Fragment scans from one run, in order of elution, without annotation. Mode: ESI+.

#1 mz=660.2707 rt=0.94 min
abundant [over 50%] at m/z 246.1335.
less abundant [15 to 50%] at m/z 378.1748.
low abundance [up to 15%] at m/z 86.0972; 97.0307; 115.0410; 133.0499; 200.1310; 210.1123; 218.1383; 228.1249; 247.1375; 264.1461; 396.1842; 660.2692.

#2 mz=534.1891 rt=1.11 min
abundant [over 50%] at m/z 120.0806; 222.0459; 240.0565; 369.1127.
less abundant [15 to 50%] at m/z 149.0579; 166.0895; 176.0417; 200.1177; 204.0331; 208.1941; 234.1295; 236.0632; 370.1158; 387.1212.

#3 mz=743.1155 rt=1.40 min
abundant [over 50%] at m/z 622.0282.
less abundant [15 to 50%] at m/z 122.0956; 623.0292.
low abundance [up to 15%] at m/z 105.0685; 152.0572; 399.0526; 417.0515; 418.7734; 422.0990; 477.8761; 498.6728; 542.2632; 577.1437; 602.0164.

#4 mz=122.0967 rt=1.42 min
abundant [over 50%] at m/z 79.0544; 103.0542; 105.0697.
less abundant [15 to 50%] at m/z 77.0382; 105.0469.
low abundance [up to 15%] at m/z 78.0344; 78.9865; 80.0549; 81.0313; 95.0480; 100.9454; 104.0574; 106.0709; 120.0816.

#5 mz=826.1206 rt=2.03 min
abundant [over 50%] at m/z 622.0262.
less abundant [15 to 50%] at m/z 188.0702; 280.1195; 623.0240.
low abundance [up to 15%] at m/z 147.0674; 189.0679; 205.0973; 211.0628; 286.1400; 412.1671; 493.6608; 578.8125; 627.2521; 747.0218.

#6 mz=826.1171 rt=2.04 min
abundant [over 50%] at m/z 622.0258.
less abundant [15 to 50%] at m/z 188.0698.
low abundance [up to 15%] at m/z 86.0310; 144.0784; 205.0980; 206.1049; 208.0673; 280.1181; 347.8432; 351.9905; 392.2114; 497.8536; 543.9218; 623.0461.

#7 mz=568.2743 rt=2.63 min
abundant [over 50%] at m/z 186.1237.
less abundant [15 to 50%] at m/z 86.0963; 214.1225; 215.1355; 217.1313; 243.1353; 390.2208; 397.2111; 496.2767.
low abundance [up to 15%] at m/z 199.0681; 263.1433; 284.1255; 293.1266; 383.2417.

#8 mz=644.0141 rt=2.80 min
abundant [over 50%] at m/z 175.0869; 243.1399; 250.1245; 302.1005; 402.2108; 510.2502; 552.2491; 552.6973; 644.0154.
less abundant [15 to 50%] at m/z 132.0995; 201.1252; 297.1484; 340.1302; 514.2277.

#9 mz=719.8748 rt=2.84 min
abundant [over 50%] at m/z 217.1366; 235.1416; 245.1299; 263.1433; 588.8054.
less abundant [15 to 50%] at m/z 86.0966; 116.0691; 136.0744; 360.1922; 466.7413; 467.2583; 517.2920; 531.2843; 589.7994.

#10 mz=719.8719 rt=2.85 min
abundant [over 50%] at m/z 217.1321; 235.1465; 245.1296; 263.1411; 589.3102.
less abundant [15 to 50%] at m/z 116.0700; 136.0742; 137.0796; 229.1556; 360.1935; 466.7452; 467.2494; 588.8100.
low abundance [up to 15%] at m/z 532.2752.

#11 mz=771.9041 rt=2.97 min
abundant [over 50%] at m/z 300.1950.
less abundant [15 to 50%] at m/z 136.0763; 201.1226; 301.1985; 540.2742; 621.8113; 622.3124.
low abundance [up to 15%] at m/z 283.1080; 408.1871; 418.2354; 464.2604; 471.2258; 476.9256; 492.7575.

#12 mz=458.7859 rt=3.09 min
abundant [over 50%] at m/z 229.1592.
less abundant [15 to 50%] at m/z 110.0704; 183.1554; 230.1588; 233.8958; 251.1500; 306.1576; 325.1855; 342.2119; 365.1924; 435.4886.
low abundance [up to 15%] at m/z 284.1558; 313.0441; 366.1896.

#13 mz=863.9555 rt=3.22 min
abundant [over 50%] at m/z 244.1291.
less abundant [15 to 50%] at m/z 233.1322; 245.1353; 261.1222; 262.1226; 337.2223; 360.1848; 437.1358; 565.7050; 656.3217.
low abundance [up to 15%] at m/z 84.0813; 417.2425; 507.2810; 657.3377.

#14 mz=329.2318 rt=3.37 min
abundant [over 50%] at m/z 329.2309.
low abundance [up to 15%] at m/z 123.0620; 123.0923; 169.1339; 170.1166; 192.8949; 202.0920; 239.0216; 239.1246; 284.1969; 285.1255; 309.0736; 321.1429; 327.1132.

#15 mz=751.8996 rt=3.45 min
abundant [over 50%] at m/z 431.2159.
less abundant [15 to 50%] at m/z 201.1259; 300.1878; 360.1908; 361.1969; 365.2318; 578.2920; 609.3362; 610.3503.
low abundance [up to 15%] at m/z 334.1662; 432.2268; 565.3201; 581.3477; 622.0072.

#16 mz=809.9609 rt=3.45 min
abundant [over 50%] at m/z 360.1907.
less abundant [15 to 50%] at m/z 200.1366; 361.1898; 700.5735.
low abundance [up to 15%] at m/z 301.1973; 360.1533; 463.2536; 480.9618; 580.6536; 603.3121; 622.0273; 644.6068; 650.3523; 710.9481.

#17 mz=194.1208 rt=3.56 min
abundant [over 50%] at m/z 135.0447.
less abundant [15 to 50%] at m/z 107.0490.
low abundance [up to 15%] at m/z 84.9591; 96.9360; 97.0664; 125.9372; 125.9947; 131.0024; 154.9416; 169.9917; 170.9740; 180.9032; 188.9281; 189.9221.

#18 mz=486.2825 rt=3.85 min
abundant [over 50%] at m/z 486.2871.
less abundant [15 to 50%] at m/z 169.1061; 251.0826; 381.8390.
low abundance [up to 15%] at m/z 80.9476; 84.9613; 90.9754; 269.1088; 289.0936; 297.9027; 348.1057; 350.1050; 361.4084; 447.1112.

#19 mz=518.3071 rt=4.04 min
abundant [over 50%] at m/z 518.3036.
less abundant [15 to 50%] at m/z 377.2960; 413.2794; 500.2997; 516.2640.
low abundance [up to 15%] at m/z 84.0807; 208.0605; 292.9843; 298.0927; 326.9057; 376.7801; 406.3064; 426.7839; 437.8872.

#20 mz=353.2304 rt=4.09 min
abundant [over 50%] at m/z 353.2281.
less abundant [15 to 50%] at m/z 118.9839.
low abundance [up to 15%] at m/z 83.0837; 84.9582; 105.0734; 146.9958; 155.0935; 171.1185; 178.8876; 185.9207; 203.0040; 211.0643; 260.9907; 270.1060.

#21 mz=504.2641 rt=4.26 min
abundant [over 50%] at m/z 504.2621.
low abundance [up to 15%] at m/z 95.0823; 189.0162; 195.0325; 217.9117; 257.1844; 384.1346; 413.2719; 423.0916; 442.2288; 449.2548; 450.4069; 457.7307; 486.2492.

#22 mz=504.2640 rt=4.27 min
abundant [over 50%] at m/z 504.2607.
less abundant [15 to 50%] at m/z 486.2659.
low abundance [up to 15%] at m/z 84.0860; 119.0592; 142.0907; 249.1618; 253.8854; 272.8776; 276.9414; 280.0302; 297.9628; 305.9573; 330.6892; 358.8538.

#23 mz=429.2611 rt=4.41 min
abundant [over 50%] at m/z 429.2648.
low abundance [up to 15%] at m/z 157.1012; 202.9416; 206.1153; 211.1555; 224.9376; 227.1810; 261.0681; 273.0895; 295.2061; 336.2426; 409.1994; 411.2328; 427.2268.

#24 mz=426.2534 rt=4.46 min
abundant [over 50%] at m/z 353.2482.
less abundant [15 to 50%] at m/z 271.1663; 335.2393; 354.2494; 371.2594; 389.2675.
low abundance [up to 15%] at m/z 145.1017; 225.1656; 235.1481; 317.2299; 336.2442; 408.7485; 409.2045; 417.2486.

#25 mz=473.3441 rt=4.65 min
abundant [over 50%] at m/z 473.3430.
less abundant [15 to 50%] at m/z 334.0640.
low abundance [up to 15%] at m/z 119.0831; 208.0319; 216.9251; 245.0169; 246.0779; 275.0096; 277.9642; 298.9671; 312.3781; 349.0476; 429.2636; 433.1113.

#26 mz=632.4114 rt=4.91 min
abundant [over 50%] at m/z 355.2642.
less abundant [15 to 50%] at m/z 356.2668; 373.2752; 465.2516.
low abundance [up to 15%] at m/z 245.1520; 357.2684; 374.2760; 419.2625; 431.2779; 447.2435; 448.2456; 466.2578; 467.2593; 483.2614.

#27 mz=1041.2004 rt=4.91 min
abundant [over 50%] at m/z 373.2740; 632.4122; 632.9152; 855.5305.
less abundant [15 to 50%] at m/z 355.2648; 374.2798; 633.4160; 817.5804; 856.5340.
low abundance [up to 15%] at m/z 623.4066; 623.9103; 633.9140; 818.5858; 857.5286.

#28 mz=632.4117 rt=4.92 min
abundant [over 50%] at m/z 355.2639.
less abundant [15 to 50%] at m/z 356.2661; 373.2730; 465.2537.
low abundance [up to 15%] at m/z 357.2696; 374.2774; 410.2625; 429.2337; 431.2770; 432.2775; 447.2421; 448.2456; 466.2548; 483.2615.

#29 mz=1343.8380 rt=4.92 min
abundant [over 50%] at m/z 839.5637.
less abundant [15 to 50%] at m/z 431.2772; 840.5654.
low abundance [up to 15%] at m/z 432.2820; 433.2828; 449.2891; 529.2528; 841.5709; 842.5720.

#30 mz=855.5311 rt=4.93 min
abundant [over 50%] at m/z 855.5292.
less abundant [15 to 50%] at m/z 447.2459; 465.2548.
low abundance [up to 15%] at m/z 355.2598; 428.2152; 431.2781; 448.2341; 453.2636; 466.2560; 483.2607; 484.2697; 560.6938; 634.8732; 637.2863.

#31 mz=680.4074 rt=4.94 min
abundant [over 50%] at m/z 355.2631.
less abundant [15 to 50%] at m/z 356.2655; 373.2729; 465.2557.
low abundance [up to 15%] at m/z 337.2511; 357.2752; 428.2719; 457.2523; 466.2601; 483.2583; 545.2155; 632.4149; 650.1265; 651.8920.

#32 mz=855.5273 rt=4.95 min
abundant [over 50%] at m/z 447.2430; 465.2552; 855.5241.
less abundant [15 to 50%] at m/z 431.2764; 483.2641.
low abundance [up to 15%] at m/z 355.2613; 449.2622; 466.2565; 467.2540; 484.2682; 577.6759; 625.6149; 651.8919; 735.1620.

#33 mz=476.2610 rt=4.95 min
abundant [over 50%] at m/z 355.2637; 465.2516.
less abundant [15 to 50%] at m/z 356.2677; 447.2399.
low abundance [up to 15%] at m/z 191.1111; 239.1793; 305.1329; 337.2514; 423.1792; 429.2223; 432.2740; 448.2394; 451.2776; 466.2517.

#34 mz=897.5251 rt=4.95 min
abundant [over 50%] at m/z 489.2354.
less abundant [15 to 50%] at m/z 431.2764; 453.2559; 490.2392; 491.2324.
low abundance [up to 15%] at m/z 80.9483; 313.2766; 355.2488; 373.2762; 432.2845; 454.2623; 466.2588; 492.2232; 856.5560.

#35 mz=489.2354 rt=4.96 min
abundant [over 50%] at m/z 80.9473; 431.2782; 447.2424; 453.2552; 465.2580.
less abundant [15 to 50%] at m/z 82.9446; 244.1077; 337.2564; 355.2617; 411.2231; 429.2258; 433.2421; 466.2551; 483.6678.

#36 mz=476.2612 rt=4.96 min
abundant [over 50%] at m/z 355.2650.
less abundant [15 to 50%] at m/z 356.2696; 432.2845; 447.2454; 465.2505.
low abundance [up to 15%] at m/z 161.0967; 185.1253; 205.1179; 427.1909; 429.2254; 431.2706; 433.2809; 448.2530; 466.2571.

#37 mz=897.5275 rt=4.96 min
abundant [over 50%] at m/z 489.2360.
less abundant [15 to 50%] at m/z 453.2596; 491.2322.
low abundance [up to 15%] at m/z 80.9443; 313.2756; 431.2756; 432.2784; 454.2570; 490.2354; 505.2050; 680.3617; 855.5241; 856.5460; 861.5510.

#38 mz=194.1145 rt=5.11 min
abundant [over 50%] at m/z 135.0436.
less abundant [15 to 50%] at m/z 107.0509.
low abundance [up to 15%] at m/z 84.9593; 90.9019; 106.9170; 108.0506; 119.0477; 134.9246; 136.0457; 151.9363; 154.9412; 160.9057; 161.0104; 185.0278.

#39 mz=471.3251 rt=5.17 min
abundant [over 50%] at m/z 471.3224.
less abundant [15 to 50%] at m/z 408.0711.
low abundance [up to 15%] at m/z 160.9227; 181.1240; 193.1201; 212.2331; 297.1735; 299.3416; 301.0163; 322.3864; 345.8379; 353.0664; 401.3369; 405.6932.

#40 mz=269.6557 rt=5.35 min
abundant [over 50%] at m/z 93.0680; 186.2226.
less abundant [15 to 50%] at m/z 95.0846; 98.9860; 116.0686; 119.9742; 130.9790; 159.9560; 183.0018; 206.8905; 213.1357; 223.1330; 239.8967; 261.1377.

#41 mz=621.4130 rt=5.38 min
abundant [over 50%] at m/z 540.0065.
less abundant [15 to 50%] at m/z 289.9476; 393.9713; 415.9774; 455.9839; 475.9926; 477.9894; 558.0201.
low abundance [up to 15%] at m/z 290.9262; 331.9518; 351.9602; 413.9741; 478.9915; 541.0257.

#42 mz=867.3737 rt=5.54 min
abundant [over 50%] at m/z 453.1680.
less abundant [15 to 50%] at m/z 454.1731.
low abundance [up to 15%] at m/z 205.0188; 262.9772; 410.2070; 413.1770; 438.8343; 455.1621; 488.3549; 508.2403; 589.9152; 658.3268; 665.7550; 727.7039.

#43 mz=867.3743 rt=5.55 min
abundant [over 50%] at m/z 453.1682.
less abundant [15 to 50%] at m/z 454.1761; 455.1638.
low abundance [up to 15%] at m/z 243.0087; 446.3987; 453.4058; 456.1772; 460.6925; 468.9831; 513.0923; 521.1151; 548.7598; 603.6165; 762.8194.

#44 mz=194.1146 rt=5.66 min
abundant [over 50%] at m/z 135.0435.
less abundant [15 to 50%] at m/z 107.0493; 108.0507.
low abundance [up to 15%] at m/z 79.0544; 92.8982; 94.0380; 94.0619; 113.9658; 130.9200; 134.9409; 136.0446; 137.1035; 178.9312; 194.1158.

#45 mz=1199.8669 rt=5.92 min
abundant [over 50%] at m/z 415.2825.
less abundant [15 to 50%] at m/z 416.2862; 433.2932; 807.5743; 808.5780.
low abundance [up to 15%] at m/z 417.2898; 434.2962; 809.5797.

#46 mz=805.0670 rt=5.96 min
abundant [over 50%] at m/z 415.2826.
less abundant [15 to 50%] at m/z 416.2864; 433.2931.
low abundance [up to 15%] at m/z 357.2797; 358.2829; 417.2890; 434.2966; 608.4198; 608.9218; 609.4249.

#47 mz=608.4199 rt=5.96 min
abundant [over 50%] at m/z 357.2794.
less abundant [15 to 50%] at m/z 358.2834; 449.2585.
low abundance [up to 15%] at m/z 215.1790; 339.2701; 359.2855; 403.2713; 412.2777; 421.2792; 421.7856; 431.2482; 432.2501; 450.2614; 467.2669.

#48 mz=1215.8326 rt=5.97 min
abundant [over 50%] at m/z 823.5401; 824.5442.
low abundance [up to 15%] at m/z 431.2565; 432.2620; 449.2577; 825.5435; 826.5474; 827.5394; 829.5579.

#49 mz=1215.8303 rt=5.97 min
abundant [over 50%] at m/z 823.5394; 824.5441.
low abundance [up to 15%] at m/z 431.2556; 432.2568; 437.2631; 449.2628; 627.3971; 825.5457; 826.5453; 827.5396; 829.5576.

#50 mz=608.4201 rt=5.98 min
abundant [over 50%] at m/z 357.2790.
less abundant [15 to 50%] at m/z 358.2835; 449.2581; 467.2739.
low abundance [up to 15%] at m/z 109.1012; 147.1178; 215.1793; 261.1887; 339.2648; 403.2670; 412.2744; 421.2773; 431.2479; 450.2647.

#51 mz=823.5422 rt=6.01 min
abundant [over 50%] at m/z 431.2462; 823.5335.
less abundant [15 to 50%] at m/z 437.1925; 449.2573; 467.2697; 468.2679; 627.3860; 627.9009; 628.4014.
low abundance [up to 15%] at m/z 432.2575; 437.2670; 450.2595; 592.3680; 807.5070.

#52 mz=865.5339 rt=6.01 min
abundant [over 50%] at m/z 473.2395.
less abundant [15 to 50%] at m/z 80.9479; 437.2643; 474.2470; 475.2350.
low abundance [up to 15%] at m/z 417.2351; 438.2772; 468.6857; 475.8028; 628.8984; 752.7742; 823.5402; 824.5458; 850.5237.

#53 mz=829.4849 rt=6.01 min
abundant [over 50%] at m/z 437.1906.
less abundant [15 to 50%] at m/z 184.0757; 357.2792; 437.2710; 438.1989; 438.2682.
low abundance [up to 15%] at m/z 189.1630; 358.2834; 415.2712; 433.2851; 456.2870; 625.8913; 690.8303; 825.5474.

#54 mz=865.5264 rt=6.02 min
abundant [over 50%] at m/z 473.2384.
less abundant [15 to 50%] at m/z 357.2832; 437.2654; 474.2355; 475.2399; 475.7952; 823.5547.
low abundance [up to 15%] at m/z 82.9431; 146.0618; 389.2227; 415.3005; 476.2374; 476.3045; 825.5193.

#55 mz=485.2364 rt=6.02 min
abundant [over 50%] at m/z 437.2628.
less abundant [15 to 50%] at m/z 438.2647.
low abundance [up to 15%] at m/z 184.0698; 220.9014; 260.0100; 346.1196; 357.2851; 403.0246; 408.1683; 410.2073; 411.2035; 412.1956; 427.2090; 429.2100.

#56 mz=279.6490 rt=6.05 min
abundant [over 50%] at m/z 184.0724.
less abundant [15 to 50%] at m/z 104.1060; 112.9911; 125.0005; 147.0461; 149.0094; 163.0747; 201.9247; 225.1324.
low abundance [up to 15%] at m/z 86.0985; 121.1046; 133.0629; 251.1346; 255.9958.

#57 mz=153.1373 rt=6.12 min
abundant [over 50%] at m/z 153.1394.
low abundance [up to 15%] at m/z 92.9022; 96.0841; 111.0957; 136.9301.

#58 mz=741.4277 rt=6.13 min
abundant [over 50%] at m/z 737.5002.
less abundant [15 to 50%] at m/z 154.9376; 268.0143; 294.8786; 463.2628; 525.0132; 618.9405; 645.1957; 648.2092; 672.9759; 682.4697; 698.3246; 704.1970; 726.4169.

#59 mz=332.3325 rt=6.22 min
abundant [over 50%] at m/z 240.2702; 332.3285.
less abundant [15 to 50%] at m/z 91.0533.
low abundance [up to 15%] at m/z 92.0593; 139.9926; 184.9739; 194.8706; 213.9306; 239.2345; 246.8589; 260.8414; 273.0894; 306.8658; 330.6967.

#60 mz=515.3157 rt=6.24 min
abundant [over 50%] at m/z 459.2497.
less abundant [15 to 50%] at m/z 104.1059.
low abundance [up to 15%] at m/z 80.9469; 86.0950; 99.9832; 146.9862; 197.9232; 221.2325; 313.2710; 323.1292; 415.2854; 433.7551; 460.2469; 495.3690.

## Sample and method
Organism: Clostridium cadaveris
MS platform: maXis
Preparation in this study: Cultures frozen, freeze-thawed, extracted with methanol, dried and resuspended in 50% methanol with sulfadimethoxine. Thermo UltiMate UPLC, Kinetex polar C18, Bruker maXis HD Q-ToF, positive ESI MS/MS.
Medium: fecal culture medium with bile salts
Time: 72 h anaerobic incubation
Material: bacterial culture
Strain: Clostridium cadaveris CC88A
Extract: methanol
Method: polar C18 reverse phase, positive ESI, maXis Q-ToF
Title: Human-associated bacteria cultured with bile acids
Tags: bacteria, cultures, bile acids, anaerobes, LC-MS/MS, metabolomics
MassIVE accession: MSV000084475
